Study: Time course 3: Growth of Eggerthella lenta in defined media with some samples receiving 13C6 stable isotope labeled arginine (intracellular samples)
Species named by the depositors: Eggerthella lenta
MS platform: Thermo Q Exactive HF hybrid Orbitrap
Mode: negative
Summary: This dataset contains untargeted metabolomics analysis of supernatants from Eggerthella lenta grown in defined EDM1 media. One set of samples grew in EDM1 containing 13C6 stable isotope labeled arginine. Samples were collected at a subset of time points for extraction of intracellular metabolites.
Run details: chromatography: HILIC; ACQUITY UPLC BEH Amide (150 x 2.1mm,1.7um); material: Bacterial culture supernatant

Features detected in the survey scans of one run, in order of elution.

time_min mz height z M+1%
3.84 213.8790 7.8e3 - -
3.85 195.8110 6.6e4 - -
3.85 259.8164 6.4e4 - -
3.85 315.8336 6.1e4 - -
3.85 85.9997 5.6e4 - -
3.85 113.9890 4.8e4 - -
3.85 219.8455 4.7e4 - -
3.85 169.8341 4.6e4 - -
3.85 167.8368 4.2e4 - -
3.85 221.8425 3.2e4 - -
3.85 163.8974 3.1e4 - -
3.85 256.8223 1.8e4 - -
3.85 171.9470 1.7e4 - -
3.85 237.9306 1.7e4 - -
3.85 309.8596 1.5e4 - -
3.85 101.9809 1.3e4 - -
3.85 168.9896 1.0e4 - -
3.85 122.9756 9.7e3 - -
3.85 118.9261 9.6e3 - -
3.85 161.0568 8.6e3 - -
3.85 276.0177 8.0e3 - -
3.85 158.0459 7.3e3 - -
3.85 507.7982 7.0e3 - -
3.86 90.9872 4.6e4 - -
3.86 112.9636 3.1e4 - -
3.86 297.8694 1.9e4 - -
3.86 98.9393 1.6e4 - -
3.86 270.9429 1.3e4 - -
3.86 187.9070 1.2e4 - -
3.86 136.8930 1.1e4 - -
3.86 62.9854 8.8e3 - -
3.86 176.0388 8.8e3 - -
3.86 171.0663 8.4e3 - -
3.86 209.8340 7.5e3 - -
3.86 189.9404 7.5e3 - -
3.87 61.9971 3.4e4 - -
3.87 224.8271 2.1e4 - -
3.87 212.1302 1.9e4 - -
3.87 212.0161 1.7e4 - -
3.87 190.8781 1.5e4 - -
3.87 214.9365 1.5e4 - -
3.87 231.9950 1.2e4 - -
3.87 235.9085 8.4e3 - -
3.87 359.8778 8.2e3 - -
3.87 216.8708 8.0e3 - -
3.87 116.0124 7.0e3 - -
3.87 257.9136 7.0e3 - -
3.87 241.8307 6.9e3 - -
3.89 235.8602 6.8e3 - -
3.90 199.8052 3.4e4 - -
3.90 171.8316 2.4e4 - -
3.90 319.8277 1.3e4 - -
3.90 166.8333 9.8e3 - -
3.90 178.8154 9.2e3 - -
3.90 118.9256 8.8e3 - -
3.90 162.9825 7.9e3 - -
3.91 188.9494 2.0e4 - -
3.91 125.8732 1.4e4 - -
3.91 347.8725 7.3e3 - -
3.91 150.9163 6.9e3 - -
3.92 134.8942 2.6e4 - -
3.92 220.8732 8.7e3 - -
3.94 323.9008 8.8e3 - -
3.94 407.8267 6.9e3 - -
3.95 231.9980 1.5e4 - -
3.95 231.8708 1.2e4 - -
3.95 309.0466 9.4e3 - -
3.96 265.8511 5.8e4 - -
3.96 197.9633 5.0e4 - -
3.96 267.8481 3.9e4 - -
3.96 205.8399 2.9e4 - -
3.96 325.1847 2.7e4 - -
3.96 174.9264 1.8e4 - -
3.96 327.8596 1.5e4 - -
3.96 146.9061 1.5e4 - -
3.96 146.9416 1.4e4 - -
3.96 331.9330 1.1e4 - -
3.96 128.0379 1.1e4 - -
3.96 321.8723 8.7e3 - -
3.96 127.8703 8.5e3 - -
3.96 165.0750 8.5e3 - -
3.96 309.1738 8.4e3 - -
3.96 215.0100 8.3e3 - -
3.96 164.0354 7.7e3 - -
3.96 103.9766 7.6e3 - -
3.96 201.9326 7.6e3 - -
3.96 405.8322 7.4e3 - -
3.96 136.0404 7.3e3 - -
3.96 115.8982 7.3e3 - -
3.98 194.8557 3.6e4 - -
3.98 300.9200 1.3e4 - -
3.98 165.8948 9.6e3 - -
3.98 486.7670 8.9e3 - -
3.98 139.8728 8.0e3 - -
3.98 469.7819 7.9e3 - -
3.98 99.0453 6.9e3 - -
3.99 134.8945 3.0e4 - -
4.00 237.9032 7.0e3 - -
4.01 217.8657 2.7e4 - -
4.01 311.1690 2.4e4 - -
4.01 263.8897 2.3e4 - -
4.01 187.0977 1.6e4 - -
4.01 132.8969 1.5e4 - -
4.01 335.8358 1.1e4 - -
4.01 136.8942 1.1e4 - -
4.01 157.0119 8.3e3 - -
4.01 118.9266 8.2e3 - -
4.01 334.8639 7.7e3 - -
4.01 353.8963 6.7e3 - -
4.03 299.9193 7.6e4 - -
4.03 197.8080 6.6e4 - -
4.03 140.9862 5.1e4 - -
4.03 333.8389 1.5e4 - -
4.03 198.8508 1.4e4 - -
4.03 180.9731 1.3e4 - -
4.03 165.0013 1.3e4 - -
4.03 246.8645 1.1e4 - -
4.03 339.2004 1.1e4 - -
4.03 242.8880 1.0e4 - -
4.03 178.9041 8.8e3 - -
4.03 223.9002 8.7e3 - -
4.03 143.9520 6.8e3 - -
4.05 202.9980 1.1e4 - -
4.06 91.0000 2.1e4 - -
4.08 305.2159 9.3e3 - -
4.08 101.9520 9.0e3 - -
4.08 102.9336 8.7e3 - -
4.09 238.8584 2.1e4 - -
4.09 175.9814 1.5e4 - -
4.09 214.9360 1.5e4 - -
4.09 258.8192 1.4e4 - -
4.09 117.0557 9.2e3 - -
4.09 231.8647 8.3e3 - -
4.11 112.9908 1.9e4 - -
4.11 214.8202 1.4e4 - -
4.11 231.9949 1.2e4 - -
4.11 210.8675 1.1e4 - -
4.11 277.9065 9.1e3 - -
4.11 110.0247 8.5e3 - -
4.11 116.0376 7.6e3 - -
4.11 240.8712 7.2e3 - -
4.13 119.0248 7.7e3 - -
4.14 240.8556 1.2e4 - -
4.14 178.9206 7.9e3 - -
4.15 139.8728 9.4e3 - -
4.15 177.9132 6.8e3 - -
4.16 132.8410 1.6e4 - -
4.16 114.9899 1.2e4 - -
4.18 147.9270 8.3e3 - -
4.18 294.8309 7.4e3 - -
4.18 161.0568 7.3e3 - -
4.18 241.9712 7.3e3 - -
4.19 61.9975 4.0e4 - -
4.19 113.0082 3.4e4 - -
4.19 100.9610 2.0e4 - -
4.19 277.1845 1.9e4 - -
4.19 190.9181 1.4e4 - -
4.19 330.8075 8.3e3 - -
4.19 391.8715 6.9e3 - -
4.20 178.8154 2.5e4 - -
4.20 146.9695 1.9e4 - -
4.20 176.8174 1.5e4 - -
4.20 231.8709 1.2e4 - -
4.20 190.9386 1.2e4 - -
4.20 294.1796 1.1e4 - -
4.20 127.0150 1.1e4 - -
4.20 379.8657 9.9e3 - -
4.20 115.0149 8.4e3 - -
4.21 165.0193 1.8e4 - -
4.21 143.0350 1.2e4 - -
4.21 112.0405 9.2e3 - -
4.21 296.8923 8.0e3 - -
4.23 291.2002 1.4e4 - -
4.23 251.0596 1.3e4 - -
4.23 216.9355 7.0e3 - -
4.24 180.8131 1.3e4 - -
4.25 294.8967 2.0e4 - -
4.25 246.9283 1.1e4 - -
4.25 271.9217 1.0e4 - -
4.25 231.8659 1.0e4 - -
4.25 150.9165 1.0e4 - -
4.25 216.8185 9.1e3 - -
4.25 273.8836 9.0e3 - -
4.25 314.8177 8.5e3 - -
4.26 265.8774 6.6e4 - -
4.26 324.8465 2.1e4 - -
4.26 135.9451 2.0e4 - -
4.26 214.9356 1.9e4 - -
4.26 354.0319 1.3e4 - -
4.26 331.9328 1.3e4 - -
4.26 231.9966 1.1e4 - -
4.26 136.8933 1.1e4 - -
4.26 484.7907 9.7e3 - -
4.26 62.9854 9.2e3 - -
4.26 143.9520 9.2e3 - -
4.26 83.0252 7.9e3 - -
4.28 90.9871 4.3e4 - -
4.28 267.8745 3.0e4 - -
4.28 241.8932 1.7e4 - -
4.28 297.8694 1.1e4 - -
